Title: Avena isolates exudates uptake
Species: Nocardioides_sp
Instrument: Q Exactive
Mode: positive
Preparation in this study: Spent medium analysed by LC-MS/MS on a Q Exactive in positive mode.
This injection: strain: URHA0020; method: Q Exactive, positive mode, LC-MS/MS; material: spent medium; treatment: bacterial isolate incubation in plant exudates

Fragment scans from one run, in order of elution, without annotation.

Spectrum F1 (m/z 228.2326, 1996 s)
mz:
58.066,83.086,88.077,128.954,210.081,228.233
Intensity:
3.98,10.68,9.14,5.04,5.49,100.00

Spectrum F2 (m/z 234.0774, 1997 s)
mz:
112.074,128.954,144.994,149.061,205.124,234.078
Intensity:
29.32,14.89,100.00,2.47,3.51,98.14

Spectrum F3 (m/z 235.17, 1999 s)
mz:
57.071,61.007,63.993,70.039,94.940,112.074,128.954,134.000,144.994,146.989,179.107,235.170
Intensity:
2.32,2.14,1.93,1.69,2.22,11.11,20.79,2.87,42.48,3.91,2.95,100.00

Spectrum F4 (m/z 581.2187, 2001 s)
mz:
62.940,72.082,113.060,144.994,167.165,180.100,264.775,302.104,392.778,460.240,581.222
Intensity:
2.20,4.03,4.00,13.42,2.37,11.41,2.76,100.00,2.76,2.52,24.30

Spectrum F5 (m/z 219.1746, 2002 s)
mz:
68.938,85.029,203.144,219.175
Intensity:
2.03,2.02,2.18,100.00

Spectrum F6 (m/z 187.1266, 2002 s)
mz:
83.086,88.023,105.049,128.954,130.939,142.069,163.019,164.022,181.029,182.033,187.127
Intensity:
17.20,100.00,4.20,2.20,4.75,3.99,32.91,7.00,35.08,4.75,97.17

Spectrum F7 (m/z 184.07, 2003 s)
mz:
60.082,86.097,122.867,125.000
Intensity:
12.03,100.00,6.79,44.22

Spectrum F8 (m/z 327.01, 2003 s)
mz:
98.985,104.999,128.954,174.992,189.133,216.021,223.942,251.001
Intensity:
100.00,3.02,3.04,44.09,2.78,3.34,3.24,15.71

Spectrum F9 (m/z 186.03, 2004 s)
mz:
83.087,88.022,121.008,139.019,163.019,181.029,182.033
Intensity:
3.15,27.22,2.11,2.43,96.44,100.00,2.20

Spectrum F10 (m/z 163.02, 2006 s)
mz:
53.997,105.035,139.019,163.019
Intensity:
4.14,55.13,11.16,100.00

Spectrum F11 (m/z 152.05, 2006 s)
mz:
58.066,59.074,93.259,110.429,152.048
Intensity:
14.39,20.91,1.14,1.04,100.00

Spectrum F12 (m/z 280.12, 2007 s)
mz:
57.071,113.061,149.024,150.027,194.026,272.885,280.123
Intensity:
4.59,100.00,58.11,6.52,3.49,3.99,43.99

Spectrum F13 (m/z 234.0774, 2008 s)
mz:
112.074,128.954,144.994,234.078
Intensity:
24.85,20.29,100.00,86.72

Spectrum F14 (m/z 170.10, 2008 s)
mz:
64.028,72.045,83.087,89.072,170.097
Intensity:
2.12,31.49,3.91,66.41,100.00

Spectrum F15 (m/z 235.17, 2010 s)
mz:
57.071,70.963,89.872,112.074,128.954,144.993,146.989,179.108,202.029,235.170
Intensity:
1.80,1.91,1.83,10.12,23.93,35.67,3.52,3.49,2.37,100.00

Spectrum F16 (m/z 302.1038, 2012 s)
mz:
72.082,113.060,144.994,180.100,212.818,302.103
Intensity:
9.24,35.23,71.83,8.59,5.94,100.00

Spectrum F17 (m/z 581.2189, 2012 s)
mz:
51.991,101.075,113.061,117.946,144.993,180.101,302.105,303.105,410.901,485.092,535.588,539.692,581.221
Intensity:
3.22,3.15,4.56,3.23,19.35,5.76,100.00,4.56,3.93,3.78,3.84,4.32,35.86

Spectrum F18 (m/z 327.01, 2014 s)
mz:
98.985,174.993,251.001,272.884
Intensity:
100.00,50.05,17.00,2.90

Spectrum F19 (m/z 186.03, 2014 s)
mz:
83.086,88.023,139.019,163.019,164.023,181.030
Intensity:
3.01,29.74,2.16,98.39,2.25,100.00

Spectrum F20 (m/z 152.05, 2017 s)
mz:
57.965,58.066,59.074,113.926,152.048
Intensity:
0.79,19.01,22.29,1.01,100.00

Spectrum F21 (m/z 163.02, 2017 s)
mz:
53.018,105.034,121.009,139.019,152.955,163.019
Intensity:
4.16,44.73,7.90,8.19,4.60,100.00

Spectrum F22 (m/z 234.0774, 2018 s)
mz:
57.071,110.061,112.074,122.118,128.954,144.994,149.061,202.112,205.123,234.078
Intensity:
2.77,2.61,21.88,2.91,23.79,100.00,3.99,2.74,4.69,88.82

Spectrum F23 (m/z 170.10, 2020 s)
mz:
72.045,83.086,89.072,109.872,170.097
Intensity:
22.83,4.64,61.08,2.10,100.00

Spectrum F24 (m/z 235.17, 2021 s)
mz:
53.005,58.948,112.074,128.954,144.994,146.989,172.995,201.786,235.170
Intensity:
1.41,1.52,2.84,22.62,22.06,2.53,2.03,2.00,100.00

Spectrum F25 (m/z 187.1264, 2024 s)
mz:
83.086,88.022,105.049,128.954,130.939,142.069,163.019,164.022,181.029,182.033,187.127
Intensity:
17.98,100.00,2.84,4.68,3.93,2.69,30.08,4.49,37.74,8.88,87.55

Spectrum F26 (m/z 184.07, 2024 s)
mz:
60.082,86.097,110.864,125.001
Intensity:
10.54,100.00,9.94,48.31

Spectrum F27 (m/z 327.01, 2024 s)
mz:
66.068,76.066,92.070,98.985,174.993,251.001,262.193
Intensity:
2.54,2.34,2.72,100.00,39.45,12.76,3.05

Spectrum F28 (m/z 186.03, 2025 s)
mz:
83.086,88.023,128.954,139.019,163.019,181.029
Intensity:
2.42,27.27,2.93,2.95,99.12,100.00

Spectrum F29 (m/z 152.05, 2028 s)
mz:
58.066,59.074,95.037,113.128,152.048
Intensity:
14.43,16.87,0.97,1.06,100.00

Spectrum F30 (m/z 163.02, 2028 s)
mz:
64.003,105.034,121.008,136.950,139.019,163.019
Intensity:
4.70,32.18,8.47,5.37,18.70,100.00

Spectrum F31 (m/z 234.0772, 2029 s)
mz:
68.093,88.022,112.074,119.067,128.954,144.993,149.060,234.078
Intensity:
3.05,5.08,23.01,3.55,25.59,100.00,4.53,93.31

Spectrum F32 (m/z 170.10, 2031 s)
mz:
72.045,83.087,89.072,170.097
Intensity:
24.93,4.63,69.29,100.00

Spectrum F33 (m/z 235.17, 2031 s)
mz:
55.893,68.080,112.074,128.954,144.993,166.086,179.107,235.170
Intensity:
1.73,1.82,4.37,20.80,21.18,2.04,3.45,100.00

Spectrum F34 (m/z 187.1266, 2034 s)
mz:
83.086,88.022,105.049,128.954,130.939,142.069,163.019,164.022,165.964,181.029,182.033,184.063,187.127
Intensity:
17.11,100.00,4.14,3.49,4.74,2.53,31.96,4.39,2.17,36.43,7.86,2.24,90.62

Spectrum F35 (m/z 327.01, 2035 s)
mz:
54.991,98.985,149.846,174.993,251.001
Intensity:
2.55,100.00,2.84,54.00,12.76

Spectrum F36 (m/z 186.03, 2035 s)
mz:
88.022,121.008,130.939,139.019,163.019,181.029
Intensity:
27.78,3.10,2.13,5.60,95.36,100.00

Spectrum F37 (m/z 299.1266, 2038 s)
mz:
80.900,120.840,130.939,187.002,243.064,248.255
Intensity:
4.00,5.37,35.77,100.00,15.84,4.21

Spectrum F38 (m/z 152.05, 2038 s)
mz:
58.066,59.074,89.061,107.086,152.048
Intensity:
12.26,15.66,0.99,1.49,100.00

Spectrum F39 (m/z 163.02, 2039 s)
mz:
105.034,121.008,139.019,163.019
Intensity:
35.50,7.99,10.41,100.00

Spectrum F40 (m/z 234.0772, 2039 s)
mz:
54.938,112.074,128.954,144.993,149.060,205.123,234.077
Intensity:
3.36,26.68,36.62,100.00,6.36,4.93,81.30
